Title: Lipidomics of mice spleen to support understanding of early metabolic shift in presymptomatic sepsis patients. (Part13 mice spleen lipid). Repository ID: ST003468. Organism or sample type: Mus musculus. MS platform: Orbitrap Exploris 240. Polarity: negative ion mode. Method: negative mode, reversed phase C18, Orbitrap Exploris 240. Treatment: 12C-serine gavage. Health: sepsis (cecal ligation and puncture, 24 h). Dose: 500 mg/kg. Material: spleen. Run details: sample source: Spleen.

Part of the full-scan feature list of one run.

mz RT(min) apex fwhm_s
745.118 3.13 5.7e6 3
655.068 3.13 3.5e6 3
723.595 3.17 1.9e7 3
722.598 3.17 4.2e6 3
671.099 3.18 1.7e7 4
641.107 3.20 2.3e7 3
373.045 3.20 6.1e6 10
482.166 3.21 3.6e6 3
665.137 3.23 2.9e6 3
725.125 3.24 9.1e6 5
647.109 3.24 8.8e6 4
700.020 3.24 4.2e6 4
674.128 3.24 2.9e6 4
521.082 3.25 7.0e7 4
611.132 3.25 2.7e7 4
581.140 3.25 2.1e7 9
657.138 3.25 9.3e6 4
681.096 3.25 4.4e6 4
567.088 3.25 3.5e6 4
1223.271 3.25 3.1e6 3
202.079 3.26 7.0e6 4
735.996 3.26 3.0e6 3
445.084 3.28 3.2e8 4
535.135 3.28 3.3e7 3
651.103 3.28 2.3e7 5
571.111 3.28 1.1e7 5
449.079 3.28 7.6e6 3
680.057 3.28 7.0e6 6
1124.188 3.28 3.0e6 3
670.028 3.29 1.7e7 5
659.999 3.29 9.1e6 5
663.995 3.29 3.1e6 5
717.105 3.36 4.0e6 4
657.138 3.46 1.2e7 7
567.088 3.46 1.1e7 3
593.122 3.46 3.9e6 4
521.082 3.47 1.7e8 3
611.132 3.47 5.2e7 3
671.099 3.47 1.7e7 3
727.097 3.47 1.5e7 5
725.125 3.47 1.3e7 6
647.109 3.47 1.2e7 4
1276.184 3.47 7.2e6 4
674.128 3.47 5.8e6 5
202.079 3.47 5.5e6 3
756.054 3.47 4.9e6 5
746.025 3.48 9.6e6 7
735.996 3.48 7.7e6 6
739.992 3.48 3.6e6 6
707.076 3.54 3.2e6 4
741.062 3.54 3.0e6 4
681.078 3.58 2.9e6 3
799.141 3.72 1.3e7 15
1421.264 3.73 5.5e6 7
729.178 3.76 3.8e8 4
313.078 3.76 2.0e8 4
239.060 3.76 1.4e8 4
387.097 3.76 8.4e7 4
223.028 3.76 5.5e7 4
240.059 3.76 1.7e7 4
297.047 3.76 1.7e7 4
719.149 3.76 1.6e7 5
241.057 3.76 1.5e7 4
202.079 3.76 1.4e7 4
224.027 3.76 7.5e6 4
755.174 3.76 7.3e6 5
1438.316 3.76 7.1e6 4
225.025 3.76 5.0e6 4
203.087 3.76 4.5e6 4
1437.315 3.76 4.4e6 5
1420.263 3.76 3.7e6 7
298.047 3.76 3.5e6 4
1456.240 3.76 3.3e6 6
802.140 3.77 3.3e6 14
519.103 3.79 4.0e7 5
447.064 3.79 5.9e6 5
357.014 3.79 3.9e6 5
669.120 3.81 7.8e6 3
810.035 3.82 5.7e6 18
818.066 3.82 4.5e6 14
808.037 3.84 5.1e6 18
811.035 3.85 3.2e6 18
595.101 3.89 1.6e7 5
774.039 3.89 4.0e6 4
755.115 3.89 4.0e6 4
784.068 3.90 3.0e6 4
715.125 3.95 8.7e6 4
671.099 4.03 5.0e6 3
595.101 4.04 8.0e7 4
641.107 4.04 5.8e6 4
803.104 4.04 5.3e6 4
731.066 4.04 5.3e6 4
505.051 4.04 4.3e6 4
685.151 4.05 3.1e6 5
721.127 4.06 5.6e6 5
748.146 4.06 3.0e6 5
655.159 4.09 4.4e6 6
808.036 4.11 3.3e6 5
818.065 4.12 5.7e6 5
431.032 4.12 3.0e6 4
745.118 4.16 4.3e6 4
739.156 4.17 8.5e6 5
748.052 4.17 4.0e6 5
758.080 4.17 3.4e6 5
519.103 4.17 3.1e6 4
916.006 4.38 4.6e6 7
905.113 4.39 4.4e6 7
914.009 4.39 4.0e6 7
803.105 4.41 7.7e6 6
743.139 4.42 1.2e8 5
831.113 4.42 4.8e6 9
671.099 4.43 3.8e7 8
850.037 4.43 5.1e6 10
789.144 4.43 4.5e6 7
202.079 4.43 3.1e6 9
769.502 4.44 3.6e6 5
1187.250 4.45 4.1e6 4
1097.201 4.45 3.8e6 4
755.096 4.46 1.1e7 6
774.021 4.46 5.5e6 6
639.127 4.46 2.8e6 5
763.992 4.47 5.6e6 7
793.168 4.76 1.7e7 7
202.079 4.76 1.1e7 6
829.193 4.76 8.8e6 5
882.055 4.76 4.7e6 15
885.053 4.76 4.2e6 22
803.196 4.77 4.6e8 5
239.060 4.77 4.0e8 5
223.028 4.77 1.5e8 5
313.078 4.77 7.1e7 5
240.059 4.77 5.7e7 5
241.056 4.77 3.9e7 5
387.097 4.77 3.9e7 6
224.027 4.77 1.9e7 5
225.025 4.77 1.5e7 5
297.047 4.77 6.4e6 6
203.087 4.77 3.3e6 7
884.053 4.79 5.8e6 24
873.159 4.83 1.2e7 13
892.084 4.86 4.0e6 14
789.144 4.93 1.2e8 5
671.099 4.93 7.7e7 5
743.139 4.93 7.1e7 5
905.113 4.93 6.6e6 7
202.079 4.93 5.1e6 5
914.009 4.93 4.5e6 6
779.116 4.93 3.5e6 6
924.037 4.96 2.9e6 6
563.129 5.15 7.2e6 5
695.130 5.15 7.1e6 8
714.054 5.15 6.0e6 7
724.083 5.15 4.4e6 6
704.026 5.15 3.2e6 8
789.144 5.18 9.3e6 5
409.311 5.18 4.8e6 5
671.099 5.18 4.2e6 5
870.001 5.29 1.1e7 7
868.003 5.29 9.7e6 7
857.131 5.29 9.6e6 8
743.139 5.30 3.1e8 6
779.115 5.30 1.7e7 7
859.107 5.30 1.1e7 8
789.144 5.30 8.3e6 6
202.079 5.30 6.8e6 6
806.134 5.31 1.1e7 8
878.032 5.32 1.2e7 8
888.061 5.32 4.4e6 8
809.133 5.33 3.1e6 8
771.517 5.36 3.2e6 6
893.155 5.43 2.5e7 5
803.105 5.43 6.6e6 5
813.174 5.44 8.7e6 7
832.099 5.44 3.4e6 7
822.070 5.45 4.3e6 8
857.518 5.54 3.7e6 5
857.132 5.55 5.2e6 7
789.144 5.55 2.8e6 6
743.139 5.56 6.4e7 5
859.105 5.56 1.2e7 6
878.032 5.56 1.2e7 7
868.003 5.56 7.3e6 7
779.115 5.56 5.8e6 5
781.113 5.56 5.6e6 5
780.116 5.56 4.8e6 5
806.136 5.56 4.1e6 5
870.001 5.57 9.3e6 7
888.061 5.58 4.9e6 7
1030.047 5.67 4.2e6 6
1028.049 5.67 3.8e6 6
1009.126 5.69 4.2e6 7
883.534 5.71 2.9e6 7
743.139 5.76 8.2e6 5
789.144 5.76 3.7e6 5
829.115 5.76 3.0e6 7
863.163 5.77 4.3e6 5
1028.049 5.83 5.9e6 6
893.156 5.84 3.0e7 6
803.105 5.84 1.0e7 7
1009.126 5.84 6.0e6 7
1020.018 5.84 4.7e6 6
1018.020 5.84 3.5e6 6
1007.148 5.84 3.3e6 8
929.132 5.84 3.1e6 8
769.148 5.89 4.7e6 5
789.144 5.97 5.3e7 6
743.139 5.98 5.1e7 6
779.116 5.98 1.2e7 7
870.001 5.98 1.0e7 7
859.105 5.98 9.9e6 8
806.135 5.98 4.8e6 7
1487.286 5.98 3.2e6 5
857.131 6.00 1.1e7 8
868.003 6.00 9.0e6 8
878.032 6.00 7.6e6 8
845.146 6.06 4.7e6 3
854.042 6.06 3.0e6 3
797.165 6.07 6.3e6 5
719.149 6.08 3.5e6 4
746.169 6.08 2.9e6 3
968.101 6.09 2.9e6 17
850.560 6.10 4.5e6 7
729.178 6.12 2.9e8 5
521.082 6.12 4.1e7 5
611.132 6.12 2.9e7 5
593.122 6.12 9.6e6 5
224.027 6.15 1.6e7 6
225.025 6.15 1.1e7 6
894.206 6.15 4.2e6 8
959.072 6.15 3.5e6 15
239.060 6.16 2.6e8 6
313.078 6.16 1.2e8 6
240.059 6.16 3.6e7 6
241.056 6.16 2.7e7 6
867.187 6.16 1.6e7 8
387.097 6.16 1.0e7 6
877.215 6.17 4.2e8 6
223.028 6.17 1.1e8 6
297.047 6.17 1.3e7 6
903.211 6.17 6.7e6 7
939.161 6.18 7.2e6 6
893.154 6.19 1.3e7 7
803.104 6.19 3.4e6 7
958.072 6.21 5.3e6 16
947.177 6.22 1.1e7 12
956.072 6.22 4.0e6 14
960.071 6.22 2.9e6 15
966.104 6.23 3.1e6 15
799.165 6.27 3.6e6 6
611.133 6.30 9.5e6 8
746.167 6.30 7.1e6 9
729.178 6.31 4.1e8 7
593.122 6.31 1.8e8 7
683.172 6.31 7.8e7 7
719.149 6.31 2.3e7 8
521.082 6.31 1.4e7 7
202.079 6.31 9.7e6 7
797.165 6.32 1.1e7 10
818.066 6.34 5.8e6 8
808.037 6.34 5.1e6 8
729.110 6.34 4.1e6 8
817.157 6.35 1.1e7 6
799.142 6.35 7.2e6 7
727.108 6.35 5.5e6 7
826.559 6.36 5.2e6 8
728.109 6.36 4.2e6 6
819.066 6.52 1.2e7 9
799.138 6.54 2.0e7 8
719.148 6.54 1.8e7 9
820.064 6.54 1.3e7 9
808.037 6.54 8.6e6 8
746.168 6.54 8.0e6 9
797.164 6.54 7.3e6 12
594.059 6.54 4.9e6 7
595.057 6.54 3.8e6 7
661.108 6.54 3.3e6 7
593.122 6.55 1.1e9 7
683.172 6.55 1.9e8 7
639.127 6.56 3.8e7 7
818.066 6.56 1.7e7 9
202.079 6.56 1.4e7 7
521.082 6.56 9.8e6 7
828.094 6.56 9.7e6 11
203.087 6.56 4.2e6 7
594.184 6.57 5.1e6 5
595.182 6.57 4.1e6 5
546.189 6.66 8.4e6 6
556.218 6.67 3.7e6 5
206.973 6.69 8.3e6 7
939.161 6.75 8.1e6 6
817.157 6.77 6.7e6 6
747.565 6.78 1.2e7 6
727.108 6.78 3.7e6 6
893.155 6.84 1.5e7 13
850.560 6.84 7.5e6 8
803.105 6.84 4.5e6 13
1007.148 6.84 4.0e6 13
1008.149 6.89 3.5e6 12
750.529 6.91 3.7e6 9
834.528 7.07 5.8e6 9
898.087 7.16 3.6e6 9
896.089 7.16 3.3e6 8
776.544 7.18 1.1e7 8
887.193 7.18 1.1e7 8
906.118 7.18 4.0e6 10
817.158 7.21 3.3e6 10
893.155 7.25 3.8e6 13
885.549 7.28 1.8e7 8
826.560 7.33 3.0e7 9
762.507 7.33 1.0e7 8
803.196 7.34 2.8e6 8
206.973 7.39 4.7e6 13
922.077 7.50 8.5e6 7
932.105 7.51 1.5e7 9
896.187 7.52 5.6e6 8
789.144 7.53 1.5e7 8
869.165 7.53 1.3e7 10
903.152 7.53 1.1e7 7
947.181 7.53 9.9e6 11
788.523 7.53 4.7e6 10
852.575 7.54 8.4e6 12
743.139 7.55 2.6e8 9
817.155 7.55 9.0e6 8
815.178 7.55 6.4e6 8
833.189 7.56 2.2e7 9
810.528 7.56 6.5e6 9
820.154 7.56 3.3e6 7
727.108 7.57 5.5e6 8
202.079 7.57 4.3e6 12
819.155 7.59 6.0e6 8
803.196 7.60 1.1e7 6
802.560 7.64 3.6e7 10
593.122 7.66 3.8e6 8
667.141 7.67 9.8e7 7
595.101 7.67 2.5e7 7
713.146 7.67 7.0e6 7
795.166 7.68 4.6e6 8
902.113 7.69 1.1e7 8
793.168 7.69 4.8e6 8
794.169 7.69 3.9e6 8
873.159 7.70 9.2e6 16
892.084 7.70 7.5e6 8
843.167 7.82 4.6e6 8
743.139 7.88 2.2e7 8
828.575 7.88 9.2e6 11
833.189 7.88 7.7e6 7
893.155 7.88 6.2e6 14
879.194 7.88 5.5e6 8
567.088 7.88 4.8e6 7
869.165 7.88 4.0e6 8
947.181 7.88 3.8e6 9
521.082 7.88 3.7e6 8
803.105 7.88 3.1e6 8
738.508 7.90 1.5e7 9
1042.120 7.95 4.8e6 5
1040.122 7.95 4.0e6 7
1021.196 7.98 9.3e6 14
1023.196 7.98 7.6e6 14
223.028 8.05 5.1e7 8
941.206 8.05 1.5e7 8
240.059 8.05 1.2e7 8
969.224 8.05 5.4e6 8
225.025 8.05 5.1e6 7
953.130 8.05 4.2e6 8
951.234 8.06 3.9e8 8
313.078 8.06 1.5e8 7
239.060 8.06 9.6e7 8
387.097 8.06 1.7e7 8
297.047 8.06 1.5e7 8
241.056 8.06 1.1e7 7
461.116 8.06 1.0e7 8
1022.197 8.06 8.7e6 14
224.027 8.06 6.4e6 7
977.230 8.06 5.6e6 7
968.223 8.06 5.5e6 9
1031.093 8.06 3.5e6 12
1030.092 8.06 3.4e6 14
579.070 8.06 3.0e6 8
202.079 8.07 6.7e6 13
507.121 8.07 4.7e6 7
1032.090 8.07 4.6e6 14
764.522 8.11 8.7e6 12
743.139 8.15 3.4e8 8
789.144 8.15 2.8e7 8
815.178 8.15 9.3e6 9
833.189 8.16 3.7e7 10
797.603 8.18 6.2e6 9
869.165 8.19 1.3e7 10
947.181 8.20 9.9e6 12
932.105 8.20 6.6e6 8
903.152 8.20 6.5e6 7
896.186 8.20 4.5e6 10
922.076 8.22 5.6e6 7
873.161 8.22 5.0e6 12
714.508 8.23 5.2e6 8
567.088 8.27 9.7e6 8
521.082 8.27 5.6e6 9
746.512 8.31 1.8e7 9
667.141 8.31 1.3e7 7
893.155 8.37 6.0e6 10
